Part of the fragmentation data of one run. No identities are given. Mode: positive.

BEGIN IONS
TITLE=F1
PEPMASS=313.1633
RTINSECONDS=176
313.1625 999
302.0352 102
293.9828 110
291.9484 102
291.1037 102
283.1440 90
252.0052 143
239.0231 102
221.0308 94
205.9966 151
149.0617 220
149.0083 114
140.0398 118
111.1191 114
END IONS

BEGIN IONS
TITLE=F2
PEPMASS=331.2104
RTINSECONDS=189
331.2096 999
329.1974 135
323.6631 62
301.0789 58
259.9905 60
256.0085 58
244.2392 73
235.9923 50
232.0861 50
223.0302 64
195.9991 69
184.0890 54
157.0629 48
149.0600 160
END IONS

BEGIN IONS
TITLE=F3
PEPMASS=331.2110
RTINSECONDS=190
331.2078 999
329.1941 361
329.1190 124
312.2508 136
309.9247 120
271.8673 120
269.1387 136
265.0342 124
259.0169 136
251.0537 190
202.9677 120
184.0652 128
135.0062 136
84.9604 136
END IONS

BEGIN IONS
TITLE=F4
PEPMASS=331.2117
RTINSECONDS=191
331.2139 999
329.2255 162
329.2019 199
329.1286 256
304.0300 142
286.9915 150
274.9966 191
264.0007 130
251.0062 130
241.0244 162
218.7687 171
171.0272 150
149.0527 162
127.1115 223
END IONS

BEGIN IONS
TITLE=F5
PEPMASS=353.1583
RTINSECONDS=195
353.1572 999
336.6627 98
333.1215 84
323.0248 91
319.9242 116
315.0366 81
308.9046 77
307.0668 77
307.0342 88
295.9886 127
285.1092 74
224.9738 84
224.0388 109
211.9752 74
END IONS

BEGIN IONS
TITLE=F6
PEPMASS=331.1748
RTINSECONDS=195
329.2123 414
321.1102 385
306.8419 400
289.1325 457
265.0828 699
262.0881 400
257.9952 400
255.9981 442
216.9635 542
152.1214 471
149.0580 999
116.9603 400
113.0237 471
109.1028 771
END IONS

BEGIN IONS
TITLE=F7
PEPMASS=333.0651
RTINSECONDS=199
333.0639 999
331.2004 197
314.1095 133
298.8876 143
270.0137 143
257.0334 226
226.9794 133
211.1488 143
206.1492 182
156.9511 177
149.0587 226
143.0333 133
140.1403 148
118.0741 162
END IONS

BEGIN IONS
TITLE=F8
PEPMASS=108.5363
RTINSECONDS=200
100.3821 43
98.5113 999
88.0036 86
87.0036 165
END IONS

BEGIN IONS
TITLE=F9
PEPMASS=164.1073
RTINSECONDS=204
164.1080 999
152.1302 166
149.0667 135
149.0039 81
143.9987 105
140.0603 260
139.9875 182
133.0639 81
123.0537 85
119.0165 89
94.0641 166
END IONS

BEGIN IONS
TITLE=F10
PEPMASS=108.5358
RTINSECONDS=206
105.0138 272
96.0098 209
92.0498 291
87.0037 999
END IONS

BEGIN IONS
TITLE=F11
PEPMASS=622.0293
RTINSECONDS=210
622.0276 999
617.0957 46
601.9044 40
561.6125 34
544.0024 40
540.0113 113
477.9828 55
475.9890 40
420.0344 33
413.9785 38
352.9457 33
278.1430 32
245.9239 56
120.0816 42
END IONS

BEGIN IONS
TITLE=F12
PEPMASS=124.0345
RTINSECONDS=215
95.0147 999
END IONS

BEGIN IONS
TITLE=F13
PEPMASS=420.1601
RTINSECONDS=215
388.6580 69
381.2561 86
357.1591 69
310.9699 88
299.1743 97
299.1374 999
225.0953 80
223.1256 77
206.2211 135
205.9628 113
188.9305 72
175.9656 77
151.0321 69
130.9958 83
END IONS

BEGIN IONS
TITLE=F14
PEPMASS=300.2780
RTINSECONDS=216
300.2795 999
287.1227 140
257.2496 82
255.1896 74
250.9619 66
235.0166 74
228.9931 69
199.0748 51
179.1007 59
147.9829 115
141.1359 56
140.1456 130
125.0610 140
95.0910 59
END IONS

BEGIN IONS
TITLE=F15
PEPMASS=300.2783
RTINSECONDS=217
300.2777 999
288.1469 130
284.0584 101
259.1485 78
257.2688 71
248.1012 107
238.9660 88
216.1480 65
209.0789 84
176.9299 65
141.1457 126
140.1479 334
137.1307 68
107.0873 75
END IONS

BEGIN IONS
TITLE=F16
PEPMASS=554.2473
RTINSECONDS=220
554.2493 999
537.9980 58
537.2366 84
536.2377 270
522.2269 50
519.2145 72
518.2279 90
502.2570 52
487.4038 74
464.1740 66
428.2592 54
313.0833 48
300.2744 112
148.0025 67
END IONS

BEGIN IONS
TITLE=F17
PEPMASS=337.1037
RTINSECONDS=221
337.1040 999
314.1898 57
313.1991 57
264.9282 54
262.9999 60
262.9136 54
244.9532 45
243.0326 108
238.1526 94
236.8199 60
220.1288 79
215.1458 57
162.0204 54
151.0791 99
END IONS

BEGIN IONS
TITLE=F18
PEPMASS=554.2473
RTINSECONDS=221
554.2463 999
552.2297 165
537.2419 85
536.2346 222
527.2408 110
501.4032 74
484.2252 68
458.5310 66
376.9227 74
286.2194 70
232.9884 68
216.8873 68
202.9395 74
166.9410 85
END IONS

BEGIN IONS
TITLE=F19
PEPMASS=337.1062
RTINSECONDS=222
337.1040 999
333.9493 112
327.9705 84
315.1568 62
301.1171 73
262.8883 66
262.0281 75
199.0343 84
183.1358 64
159.1188 66
130.9373 82
111.0434 66
83.0858 62
81.0303 96
END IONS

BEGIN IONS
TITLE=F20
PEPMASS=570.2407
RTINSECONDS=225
570.2423 999
554.2622 73
552.2316 84
534.2432 53
519.6046 53
518.2469 99
516.2607 65
488.2195 85
444.6610 85
440.2247 56
351.2628 60
181.9819 68
153.0305 56
86.9728 61
END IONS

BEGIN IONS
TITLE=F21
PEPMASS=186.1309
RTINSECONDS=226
186.1305 632
181.1289 159
177.0386 179
165.0374 121
163.1162 999
161.9674 111
159.0294 111
157.9867 121
149.0119 217
127.0954 140
123.9771 159
119.9568 261
94.0775 116
75.0261 227
END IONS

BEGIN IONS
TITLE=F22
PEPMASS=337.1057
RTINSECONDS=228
337.1042 999
335.2212 71
335.1656 71
332.2207 64
321.1776 55
298.9971 71
294.1529 90
264.9817 84
243.0313 45
237.0837 58
214.1230 84
193.0971 71
175.0728 93
END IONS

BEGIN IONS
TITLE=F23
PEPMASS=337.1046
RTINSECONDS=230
337.1090 999
322.0001 71
290.9557 83
287.1369 74
266.9710 74
241.9977 68
240.1462 86
220.9991 74
210.1121 74
194.0096 71
161.0710 71
141.9928 68
105.0163 68
89.0590 83
END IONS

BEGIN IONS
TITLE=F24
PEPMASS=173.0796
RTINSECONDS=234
173.0788 999
167.0104 148
159.0180 97
150.0134 495
131.9713 143
131.9304 88
131.0863 120
122.0198 148
102.9654 92
85.9454 55
END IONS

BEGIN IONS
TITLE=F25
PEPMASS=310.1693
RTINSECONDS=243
310.1682 999
277.9912 76
262.0474 78
251.0746 90
247.9927 73
245.9759 95
204.8918 76
198.0440 686
188.1481 68
180.0331 73
156.9740 73
139.0179 125
138.0228 764
120.0096 85
END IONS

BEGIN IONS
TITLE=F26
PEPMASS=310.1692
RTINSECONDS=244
310.1699 759
285.1263 94
259.0853 51
233.9772 71
226.2328 68
214.0250 88
198.0405 642
198.0051 88
197.9671 62
197.8850 75
187.9631 64
159.0127 51
139.0242 51
138.0211 999
END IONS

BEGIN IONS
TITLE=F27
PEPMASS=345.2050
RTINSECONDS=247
345.2057 999
328.7280 132
310.1890 149
292.9817 111
274.9852 128
255.1131 153
220.1229 153
219.1309 132
213.0052 115
184.9815 136
172.1332 149
170.0136 153
163.0776 217
85.0993 123
END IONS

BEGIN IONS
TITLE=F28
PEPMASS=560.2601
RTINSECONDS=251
560.2642 999
558.2529 291
557.2415 230
554.2524 107
543.2527 51
542.2454 62
540.2840 57
540.2346 91
524.2376 236
522.2210 47
521.2140 59
518.2306 57
506.2393 62
500.1974 42
END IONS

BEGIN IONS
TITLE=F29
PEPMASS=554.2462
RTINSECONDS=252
554.2469 999
538.2798 9
538.2534 12
537.2374 47
536.2391 118
522.2290 9
520.2324 10
519.2273 26
518.2271 63
502.2747 16
501.2212 29
500.2123 112
284.0525 16
148.0020 12
END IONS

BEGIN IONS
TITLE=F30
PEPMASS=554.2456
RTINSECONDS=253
554.2457 999
538.2853 39
538.2424 24
538.1435 15
537.2361 22
536.2330 131
525.2434 11
519.2247 18
518.2266 75
510.2305 12
502.2198 13
500.2179 103
263.1949 10
235.9869 12
END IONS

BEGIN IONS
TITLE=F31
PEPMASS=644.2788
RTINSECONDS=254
572.2656 124
556.2661 106
555.2417 297
554.2449 999
536.2407 235
533.1031 106
519.2332 62
518.2242 153
508.2204 71
500.1875 67
494.4003 62
398.9939 62
392.1256 73
223.1302 62
END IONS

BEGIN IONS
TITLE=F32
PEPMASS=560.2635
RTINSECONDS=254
560.2629 999
558.2315 164
557.2330 287
530.1416 112
524.2432 175
524.1525 119
500.2188 116
482.5680 116
392.8243 134
381.0866 116
347.0092 149
265.9056 108
179.0304 108
104.0081 108
END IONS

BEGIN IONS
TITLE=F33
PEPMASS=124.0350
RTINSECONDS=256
124.0376 908
115.0287 309
113.9601 363
109.0368 672
106.0093 563
102.9695 999
84.9593 327
80.0444 454
END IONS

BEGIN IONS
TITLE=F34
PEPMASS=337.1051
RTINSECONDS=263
337.1056 999
332.2628 78
331.2275 57
304.9182 51
304.1304 70
290.0963 76
274.2223 51
272.0137 74
262.9169 51
257.9824 112
248.0050 65
233.1524 86
222.2274 48
143.0614 55
END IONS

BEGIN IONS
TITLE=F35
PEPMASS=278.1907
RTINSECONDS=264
278.1883 999
237.0310 39
234.1362 33
233.1317 209
218.1111 95
217.1014 53
205.1062 136
203.0791 40
203.0565 33
192.0952 68
191.0892 130
178.0797 69
156.0927 30
117.0732 34
END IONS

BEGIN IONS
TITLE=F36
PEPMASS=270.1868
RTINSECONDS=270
270.1852 633
255.0121 34
236.2058 28
221.1214 31
209.0728 30
197.0815 39
183.0227 35
177.1455 177
176.1445 999
168.9625 30
162.1299 51
147.1017 29
146.0972 118
118.0655 44
END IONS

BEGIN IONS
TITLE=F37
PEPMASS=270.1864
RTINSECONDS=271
270.1880 529
267.0621 25
239.0492 28
226.0605 31
182.9722 22
177.1489 101
176.1453 999
176.1125 77
175.0147 28
160.1139 30
148.1053 28
146.0942 59
146.0648 23
132.0815 21
END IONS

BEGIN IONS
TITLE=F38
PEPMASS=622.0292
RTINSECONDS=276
622.0292 999
540.0067 112
539.6127 35
483.0257 32
477.8055 35
393.9761 66
331.9461 30
321.9899 31
309.9401 34
285.9561 41
268.0021 33
234.1305 34
212.9167 44
104.0504 37
END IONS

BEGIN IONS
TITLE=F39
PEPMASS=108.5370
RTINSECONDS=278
95.9787 352
87.0050 999
86.9911 675
END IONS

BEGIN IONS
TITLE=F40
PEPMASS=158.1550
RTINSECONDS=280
158.1534 999
155.9747 108
117.9578 113
115.9648 108
113.9642 103
90.9752 98
74.9284 147
END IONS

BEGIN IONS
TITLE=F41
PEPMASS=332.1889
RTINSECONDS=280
332.1893 999
330.3098 57
286.1833 51
258.1222 66
230.1221 63
228.9975 47
212.1122 163
183.9480 41
169.0664 50
154.1212 45
149.0615 78
149.0131 47
142.0624 41
81.0657 45
END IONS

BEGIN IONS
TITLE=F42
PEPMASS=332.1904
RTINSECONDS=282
332.1896 999
330.2062 69
324.1700 69
315.1619 94
310.9512 75
286.1893 104
255.9736 65
212.1079 60
196.0983 92
169.0685 67
155.1332 90
154.0975 87
141.0737 73
133.1073 83
END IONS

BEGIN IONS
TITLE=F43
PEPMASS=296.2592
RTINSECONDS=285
296.2617 999
273.8763 73
264.2662 76
258.9831 73
257.2435 73
230.9944 73
229.9907 73
205.0315 84
198.1499 87
173.1348 169
172.1359 248
159.0005 108
158.9268 105
154.1271 175
END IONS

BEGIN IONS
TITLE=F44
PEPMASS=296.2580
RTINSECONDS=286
296.2563 999
292.0301 100
284.1476 100
283.1883 129
276.0195 136
269.2266 91
265.1121 97
258.0038 110
240.0614 107
212.0195 142
209.0127 103
200.9702 91
135.1221 94
83.0865 103
END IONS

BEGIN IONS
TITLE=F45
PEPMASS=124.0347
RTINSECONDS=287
112.0322 999
107.0691 625
84.9552 874
80.0480 750
END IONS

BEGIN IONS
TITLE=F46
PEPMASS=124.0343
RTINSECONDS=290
111.0426 999
83.0204 388
END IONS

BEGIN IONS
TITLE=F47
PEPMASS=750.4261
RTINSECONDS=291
750.4312 999
746.3295 65
715.3707 69
690.8969 65
645.3271 68
644.3474 56
616.8322 87
543.2961 69
409.1894 104
372.2743 79
313.1264 59
230.1021 59
228.1336 58
211.2016 66
END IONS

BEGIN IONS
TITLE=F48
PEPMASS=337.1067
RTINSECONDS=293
337.1051 999
335.0923 82
325.6575 85
311.1510 82
310.9023 88
303.1898 91
281.1218 126
279.0833 110
256.0016 104
245.9622 91
222.9431 79
150.1345 75
147.1057 91
137.1091 97
END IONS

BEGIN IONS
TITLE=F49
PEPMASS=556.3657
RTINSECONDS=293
556.3706 999
554.3485 183
538.3630 236
520.3423 242
503.3545 163
502.3352 259
484.3348 319
382.3188 189
381.3163 355
363.3030 335
273.2326 139
271.2041 143
253.1976 222
201.1651 133
END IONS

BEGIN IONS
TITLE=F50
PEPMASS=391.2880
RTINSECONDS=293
391.2822 695
389.1986 208
374.2912 264
373.2740 835
355.2634 999
337.2511 228
317.9974 196
261.1843 204
252.1559 180
214.9556 192
199.1489 196
195.1374 224
160.1209 248
159.1176 464
END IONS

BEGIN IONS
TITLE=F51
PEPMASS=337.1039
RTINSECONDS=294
337.1057 999
335.2133 103
330.9232 123
263.0017 111
248.0477 100
247.1923 103
237.9131 139
209.0244 127
184.0315 151
175.9076 119
171.0726 107
149.0084 100
111.1140 96
109.0618 100
END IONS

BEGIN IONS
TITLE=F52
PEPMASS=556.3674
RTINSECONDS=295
556.3648 999
553.2798 110
550.6974 133
545.1606 110
417.1614 113
397.3162 106
381.3110 133
363.3085 304
357.9996 106
348.9682 120
279.0973 164
279.0780 181
264.8089 168
201.1614 103
END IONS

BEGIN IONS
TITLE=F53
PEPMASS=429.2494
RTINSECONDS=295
411.2379 999
398.6649 160
386.8764 184
355.1805 148
328.1056 164
299.1250 132
293.1744 304
238.1183 172
237.1144 496
219.1072 176
209.1183 559
191.1062 420
159.1197 136
127.0574 148
END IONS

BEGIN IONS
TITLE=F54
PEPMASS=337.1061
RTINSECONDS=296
337.1045 999
335.2212 256
335.1883 149
312.8547 171
306.9538 145
289.0985 166
289.0509 166
285.0949 179
279.0966 209
252.9945 128
250.0765 145
248.0070 154
205.1596 137
188.9223 158
END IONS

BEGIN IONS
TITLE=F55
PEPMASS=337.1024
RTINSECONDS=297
337.1011 999
335.2186 98
322.1984 98
291.9628 88
291.7198 91
270.1395 91
233.1994 95
231.9354 119
225.0278 95
218.9253 84
214.1351 98
171.0852 123
169.0133 84
113.0208 105
END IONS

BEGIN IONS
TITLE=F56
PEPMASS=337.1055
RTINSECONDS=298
337.1086 999
319.2826 89
314.0861 96
306.9607 81
304.9312 104
288.9843 89
270.9773 85
235.0143 92
228.9891 204
211.0315 81
167.0944 122
166.0114 144
138.1244 104
116.0138 111
END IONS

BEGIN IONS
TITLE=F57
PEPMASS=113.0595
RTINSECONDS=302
113.0611 999
93.0184 88
END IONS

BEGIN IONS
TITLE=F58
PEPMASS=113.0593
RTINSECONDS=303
113.0592 999
109.0174 97
90.9474 251
90.0132 97
84.0147 142
END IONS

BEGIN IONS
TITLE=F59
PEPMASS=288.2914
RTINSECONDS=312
288.2922 999
263.0000 99
249.0211 105
238.0308 105
221.9460 99
205.9930 102
178.9922 139
156.0370 92
147.9941 109
115.0401 129
113.0482 86
106.0882 188
89.0775 99
84.9616 112
END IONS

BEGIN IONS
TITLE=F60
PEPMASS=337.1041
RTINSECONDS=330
335.2167 651
313.1993 464
308.8736 464
299.2052 767
287.0312 813
284.0309 999
278.8539 627
263.0076 511
255.1162 558
248.3107 720
245.9712 604
128.9899 464
125.0785 464
119.0473 744
END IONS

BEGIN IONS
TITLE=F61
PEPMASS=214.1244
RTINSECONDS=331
214.1228 999
187.1295 90
186.1292 125
183.0145 98
172.9523 164
170.1046 121
158.0985 117
158.0033 125
157.0374 109
157.0110 113
143.9942 86
127.1179 137
125.9867 94
112.1095 82
END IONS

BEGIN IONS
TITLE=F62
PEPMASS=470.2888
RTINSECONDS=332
470.2915 999
453.1416 99
452.2759 157
450.3583 127
432.3457 103
427.0336 113
402.9936 137
392.0457 113
391.2207 140
329.2730 120
314.0966 110
211.9451 120
175.0230 140
159.0191 99
END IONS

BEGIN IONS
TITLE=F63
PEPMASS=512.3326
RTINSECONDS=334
512.3345 999
510.3301 43
494.3247 102
492.8380 59
443.9672 50
311.2622 47
270.8058 52
262.8965 46
258.1223 42
185.0759 46
184.0763 643
166.0645 52
124.9978 123
104.1059 152
END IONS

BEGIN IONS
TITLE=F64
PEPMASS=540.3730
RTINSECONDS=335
540.3725 999
538.3522 170
523.3677 209
522.3569 241
520.3413 191
507.4979 170
505.3588 144
504.3459 287
498.4886 155
487.3530 165
383.3236 165
365.3252 253
255.2146 166
184.0743 275
END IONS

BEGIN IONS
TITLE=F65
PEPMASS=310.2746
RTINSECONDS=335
310.2733 999
308.2000 92
296.9776 96
280.0014 92
274.0654 133
264.0331 85
222.1860 111
190.9595 144
189.1171 85
154.0507 130
135.1176 89
132.0950 141
99.0816 81
84.0796 92
END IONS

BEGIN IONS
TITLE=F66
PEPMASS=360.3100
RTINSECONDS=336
360.3143 999
357.9179 165
341.9428 135
332.0663 174
295.1664 209
273.0141 122
271.2818 178
270.2792 278
270.0568 117
265.9720 117
248.0040 126
117.0549 117
107.0862 122
88.0795 217
END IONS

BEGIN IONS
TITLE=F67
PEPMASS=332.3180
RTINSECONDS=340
332.3182 999
300.0291 38
295.2182 40
277.2189 86
270.2792 103
256.9982 34
253.9524 38
252.1827 33
247.0971 37
237.9481 34
221.0817 36
175.1448 40
137.1305 41
98.9852 35
END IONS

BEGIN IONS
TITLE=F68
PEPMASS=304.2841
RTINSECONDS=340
304.2870 999
302.2726 274
299.1545 116
276.1300 127
264.9766 100
257.0018 177
255.9975 100
238.1507 100
214.0832 104
189.9961 100
165.0090 96
133.0646 104
119.0799 143
118.0841 104
END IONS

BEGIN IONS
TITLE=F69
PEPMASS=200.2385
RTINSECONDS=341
200.2375 999
191.0523 124
190.9669 77
183.1049 108
177.9542 105
176.9779 89
175.0273 97
172.1098 70
158.9646 43
141.1266 85
130.0731 124
125.0009 97
106.9928 81
END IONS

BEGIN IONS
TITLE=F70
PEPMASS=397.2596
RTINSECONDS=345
341.1954 121
323.1862 392
288.9659 79
286.1387 174
285.1310 999
268.1230 107
267.1224 991
220.1797 76
219.1752 370
164.1136 129
163.1111 265
159.0814 77
149.0603 307
119.0720 89
END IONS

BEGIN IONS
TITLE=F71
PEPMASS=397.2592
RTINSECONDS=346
342.1967 156
341.1976 568
324.1870 64
323.1852 386
285.1347 784
285.0692 62
268.1248 123
267.1238 999
219.1737 323
205.1208 79
163.1108 375
159.0809 59
149.0599 211
107.0498 91
END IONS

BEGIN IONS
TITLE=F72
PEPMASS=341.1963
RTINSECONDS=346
323.1929 85
286.1354 283
285.1299 465
282.9934 88
268.1267 200
267.1241 999
197.0255 76
163.1093 202
160.0877 90
159.0823 78
149.0602 580
119.0725 105
118.0709 76
107.0503 136
END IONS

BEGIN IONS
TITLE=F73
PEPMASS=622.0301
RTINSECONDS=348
622.0272 999
619.3588 83
548.4702 43
539.9998 66
493.1536 44
485.0872 44
477.9851 52
393.9761 49
337.1016 104
333.2062 49
331.9542 46
246.9283 56
244.8806 56
171.0736 47
END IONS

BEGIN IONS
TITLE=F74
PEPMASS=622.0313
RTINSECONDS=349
622.0260 999
620.3954 43
562.9341 35
558.0057 38
540.0132 47
456.9797 32
413.9744 53
393.9671 78
373.9620 38
333.0430 34
310.2700 46
290.9242 47
269.9409 57
243.9415 47
END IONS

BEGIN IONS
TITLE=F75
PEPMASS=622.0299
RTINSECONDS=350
622.0237 999
539.9919 37
538.9512 37
478.0795 36
477.9872 37
475.9972 102
415.9663 56
411.9988 44
393.9672 74
385.0546 34
267.9427 44
245.9449 35
185.9448 45
168.9727 37
END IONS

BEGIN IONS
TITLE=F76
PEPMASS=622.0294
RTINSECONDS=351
622.0305 999
558.0264 40
541.0295 38
477.9906 45
455.9838 42
441.2125 38
431.8998 38
415.9699 44
289.9430 45
267.9318 38
186.9680 33
185.9526 35
184.9827 40
167.9379 41
END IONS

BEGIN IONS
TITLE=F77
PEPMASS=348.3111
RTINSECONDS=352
348.3104 999
346.2908 61
311.0009 43
300.2822 93
268.2636 49
266.9966 50
263.1273 50
257.2545 43
256.2649 296
246.0450 46
132.1036 40
103.0638 38
86.0947 36
86.0615 35
END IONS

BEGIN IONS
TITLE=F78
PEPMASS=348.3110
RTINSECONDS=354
348.3106 999
346.2997 27
344.1600 30
328.1921 27
303.1062 30
300.2949 95
296.9701 27
291.1025 27
288.2050 27
263.1233 27
257.2666 33
256.2656 141
225.2165 39
104.0715 43
END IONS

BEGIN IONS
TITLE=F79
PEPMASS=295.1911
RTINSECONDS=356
295.1913 999
267.9821 109
256.1007 120
249.1044 128
242.0303 128
222.1168 131
221.1208 263
193.1246 124
139.1089 192
133.0672 161
109.1023 128
97.9917 109
95.0853 113
85.0301 210
END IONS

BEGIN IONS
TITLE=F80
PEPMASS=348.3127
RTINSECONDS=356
348.3085 999
305.7697 128
300.3117 146
292.9829 121
279.8733 100
256.2658 508
256.0479 107
254.9227 110
242.2504 103
229.0023 100
213.1229 117
200.1563 132
88.0767 167
83.0434 114
END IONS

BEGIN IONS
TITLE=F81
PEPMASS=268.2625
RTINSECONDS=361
268.2604 999
248.1024 212
246.9216 102
245.0887 110
236.0885 284
204.9837 119
178.0573 106
178.0368 93
177.0081 85
149.1335 135
149.0131 102
140.9831 93
135.0823 140
100.0769 144
END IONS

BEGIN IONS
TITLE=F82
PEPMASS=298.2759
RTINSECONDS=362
298.2736 230
285.0824 87
281.2684 497
280.2621 999
280.1407 68
279.2424 87
271.9832 100
248.7759 80
245.0388 78
208.2159 91
174.0382 68
170.0371 84
135.0821 121
81.0678 73
END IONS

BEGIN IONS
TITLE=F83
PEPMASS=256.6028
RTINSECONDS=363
254.0965 138
249.9954 146
245.0962 302
238.1368 155
236.0894 253
235.0735 213
225.0274 373
184.9897 164
178.0585 142
178.0389 146
169.0525 142
154.0474 142
149.0547 164
135.0815 999
END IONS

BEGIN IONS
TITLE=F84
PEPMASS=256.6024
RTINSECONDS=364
254.1005 351
254.0438 141
245.0884 485
245.0577 123
244.0812 116
229.0182 177
227.0730 127
225.0227 177
220.9878 130
207.0047 127
135.0815 999
133.0698 159
107.0863 481
79.0553 148
END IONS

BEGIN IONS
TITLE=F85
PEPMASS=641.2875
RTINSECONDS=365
435.6948 43
435.1909 169
434.6861 560
434.1853 999
367.1506 165
301.1140 30
300.1140 320
242.0828 67
233.0763 276
203.0230 32
175.0454 56
169.0526 36
166.0374 77
119.0851 238
END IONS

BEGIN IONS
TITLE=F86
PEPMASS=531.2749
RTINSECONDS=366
531.2744 346
411.1818 30
397.2009 91
307.1178 37
264.1304 22
263.1280 148
135.0798 30
133.0644 156
120.0891 98
119.0853 999
118.0860 45
END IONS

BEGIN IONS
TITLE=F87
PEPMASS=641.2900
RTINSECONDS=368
549.5154 159
442.0231 154
438.1990 195
437.1986 450
434.6924 277
434.1884 999
400.9604 159
391.1198 186
381.0436 154
300.1102 549
277.2570 173
255.9939 168
178.0616 177
119.0851 486
END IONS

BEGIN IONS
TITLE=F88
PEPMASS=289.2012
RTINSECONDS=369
289.2054 666
271.1703 253
270.2803 219
270.1872 388
245.0951 318
242.1933 591
232.1673 402
218.1543 959
200.1432 999
188.1480 248
184.2015 477
167.1446 388
158.0982 273
146.0968 566
END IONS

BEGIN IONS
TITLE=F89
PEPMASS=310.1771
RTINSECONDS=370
310.1780 999
308.0150 110
299.1758 115
298.1584 155
262.9606 128
257.9879 164
255.0630 133
239.1187 102
228.8867 97
203.9585 110
191.9993 110
190.9553 124
173.1269 141
117.0871 115
END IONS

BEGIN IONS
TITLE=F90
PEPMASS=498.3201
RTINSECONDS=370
498.3151 818
480.3015 222
449.5418 148
438.1942 148
437.1929 999
419.2536 152
360.9727 174
357.2960 252
339.2917 178
328.1024 178
235.0823 130
215.1037 130
155.1181 126
95.0894 133
END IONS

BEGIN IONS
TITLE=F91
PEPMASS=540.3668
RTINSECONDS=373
540.3699 999
538.3597 251
507.4979 108
498.4942 378
493.2195 94
464.9037 97
393.0070 91
290.0488 99
288.8701 138
184.0746 767
180.9908 110
162.1378 99
119.0892 97
104.0962 91
END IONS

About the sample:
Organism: Mus musculus
Acquired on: maXis
Sample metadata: material: fetal intestine; treatment: poly I:C, Streptococcus
Title: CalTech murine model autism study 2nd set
